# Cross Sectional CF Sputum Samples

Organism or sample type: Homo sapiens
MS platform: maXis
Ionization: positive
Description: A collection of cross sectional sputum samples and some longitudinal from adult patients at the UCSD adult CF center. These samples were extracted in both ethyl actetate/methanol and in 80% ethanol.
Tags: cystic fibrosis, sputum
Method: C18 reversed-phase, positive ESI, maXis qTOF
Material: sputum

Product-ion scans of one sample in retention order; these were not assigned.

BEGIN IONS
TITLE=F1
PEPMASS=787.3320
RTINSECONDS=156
116.037 72
128.989 61
136.036 60
171.043 67
176.080 79
186.054 98
187.092 63
201.069 63
204.062 154
213.029 70
215.124 63
250.134 62
277.098 80
296.140 60
316.108 63
330.148 74
347.137 61
387.172 68
404.207 73
450.274 66
454.129 61
469.235 128
499.176 60
505.293 65
527.321 84
550.295 61
586.313 145
587.318 132
591.242 68
597.756 69
617.316 72
658.292 65
659.270 70
785.105 63
785.384 76
787.335 999
END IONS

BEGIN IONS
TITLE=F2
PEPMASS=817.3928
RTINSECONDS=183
120.045 99
187.083 157
203.079 98
205.071 112
206.096 102
213.068 120
215.117 138
217.061 168
227.082 252
228.086 120
228.112 136
229.133 211
230.097 186
233.124 105
242.129 113
243.096 116
244.072 112
245.086 101
279.116 208
284.109 248
302.119 360
303.123 143
401.189 174
402.195 141
403.171 999
404.179 292
415.204 158
446.193 158
451.971 106
458.205 103
459.261 112
516.253 107
582.254 141
689.662 105
813.436 157
817.386 183
END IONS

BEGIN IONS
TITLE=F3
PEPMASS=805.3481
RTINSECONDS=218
129.068 84
136.043 159
152.020 73
159.064 116
171.088 127
173.066 107
197.838 79
200.120 88
201.098 73
215.130 76
229.137 137
230.135 108
263.085 75
282.117 83
300.178 99
342.189 150
350.154 110
356.180 77
357.235 74
370.128 104
415.198 73
417.240 105
466.177 131
468.204 74
544.296 75
545.293 114
565.260 108
566.260 76
579.318 80
580.274 159
619.268 72
620.255 136
674.771 73
756.424 82
803.435 135
805.346 999
END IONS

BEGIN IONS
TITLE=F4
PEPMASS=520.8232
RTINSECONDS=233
86.018 142
87.066 161
116.040 999
120.051 297
124.086 159
126.161 129
129.071 196
130.034 127
168.081 142
175.009 136
177.085 136
185.086 123
199.151 129
209.060 153
211.125 411
217.113 151
226.097 140
227.151 155
229.138 200
233.145 732
245.116 306
261.143 413
263.123 219
263.163 136
279.156 250
326.158 131
326.195 153
330.167 278
344.217 140
356.214 134
356.246 129
410.262 175
436.253 140
439.269 187
455.291 200
469.323 127
END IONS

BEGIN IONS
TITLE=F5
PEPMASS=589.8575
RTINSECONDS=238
83.118 179
111.041 172
120.050 222
124.053 177
133.054 268
150.992 175
155.058 217
159.065 220
162.871 177
183.088 282
200.119 906
201.101 251
201.124 203
212.082 284
217.061 198
228.113 999
282.158 222
308.234 182
313.207 337
324.175 167
341.206 999
342.185 454
342.208 538
360.720 172
370.190 167
377.223 208
397.227 244
440.279 579
442.027 182
442.256 758
443.261 239
459.265 167
461.270 275
500.282 172
509.268 416
553.321 205
END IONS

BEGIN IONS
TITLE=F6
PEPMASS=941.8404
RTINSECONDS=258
86.066 548
175.013 548
177.105 427
191.109 459
214.075 483
228.119 379
231.152 443
243.113 516
251.151 379
269.095 548
337.098 387
353.081 370
370.198 572
371.216 379
401.183 467
422.904 379
450.233 999
452.250 379
457.707 435
461.278 467
488.292 387
563.311 362
564.296 419
663.380 387
694.930 419
695.302 387
711.726 370
718.371 387
733.948 475
745.437 419
747.197 483
750.221 411
776.481 379
812.432 403
827.419 483
903.180 411
END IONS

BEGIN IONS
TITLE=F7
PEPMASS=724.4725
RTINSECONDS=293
89.023 48
93.036 52
107.050 43
132.051 40
139.023 45
147.089 40
155.043 47
169.077 60
210.068 43
214.062 58
214.084 47
233.009 47
256.109 41
285.762 52
288.281 47
310.261 111
339.273 41
342.209 73
359.294 49
362.265 58
390.168 42
392.286 44
396.146 47
419.233 79
437.186 999
437.268 60
438.188 300
438.245 60
439.192 63
469.069 49
478.993 41
484.898 47
584.527 42
589.170 47
606.306 44
703.339 43
END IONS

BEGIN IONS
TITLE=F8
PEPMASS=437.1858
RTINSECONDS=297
98.946 63
108.059 95
119.059 76
129.998 80
130.970 79
149.102 65
154.805 63
154.987 110
187.996 56
209.150 73
211.124 61
212.087 80
231.019 66
239.127 63
244.247 63
250.059 77
267.249 84
281.130 70
282.067 65
293.176 65
303.106 79
313.688 67
337.095 54
345.254 56
349.099 58
354.101 65
380.167 63
381.117 58
408.077 56
411.167 56
420.246 73
432.185 56
435.228 55
435.263 70
435.307 56
437.189 999
END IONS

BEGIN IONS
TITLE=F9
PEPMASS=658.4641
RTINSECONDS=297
54.014 97
84.041 88
117.056 82
143.091 67
169.113 68
176.064 92
212.015 84
226.231 63
243.140 61
244.034 63
244.246 999
245.250 322
246.244 62
256.803 70
259.080 79
260.153 70
289.268 105
304.269 140
308.076 63
308.991 72
309.278 75
312.183 71
326.223 76
326.273 76
333.073 65
337.092 107
346.899 75
368.711 66
437.192 63
438.198 62
461.329 92
466.858 62
484.250 72
485.717 79
521.163 62
644.290 72
END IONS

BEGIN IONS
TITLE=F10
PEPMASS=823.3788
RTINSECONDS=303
81.030 92
129.073 83
164.905 83
184.050 201
207.978 101
208.211 95
229.095 79
231.201 97
256.141 109
272.271 97
276.116 82
281.123 95
286.132 82
303.103 116
346.215 82
352.200 79
362.868 83
372.800 98
390.182 95
406.171 94
409.167 134
417.217 88
423.321 135
425.323 135
437.187 999
437.275 114
438.190 294
438.269 88
439.181 89
443.332 103
480.264 82
608.109 161
612.869 85
619.217 80
723.415 89
763.439 88
END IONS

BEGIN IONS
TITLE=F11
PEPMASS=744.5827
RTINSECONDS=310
87.065 141
123.072 134
131.089 120
135.053 166
144.912 107
159.071 136
184.051 999
185.055 316
186.054 139
197.103 104
228.058 104
231.101 127
243.175 123
258.127 120
262.142 118
277.091 114
287.206 136
296.166 100
320.927 104
332.102 100
333.161 102
333.189 100
343.115 111
343.141 100
348.137 98
415.197 116
425.171 107
437.189 556
438.189 223
530.206 113
577.288 111
590.314 109
603.529 363
604.536 127
728.224 100
744.588 164
END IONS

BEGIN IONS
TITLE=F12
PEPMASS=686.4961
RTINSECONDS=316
118.052 49
119.055 47
181.058 44
189.099 52
197.868 50
239.730 46
240.131 41
270.264 42
272.278 999
273.283 321
274.284 48
303.097 43
345.139 52
399.171 40
437.188 103
438.186 51
439.373 41
513.260 42
661.367 42
END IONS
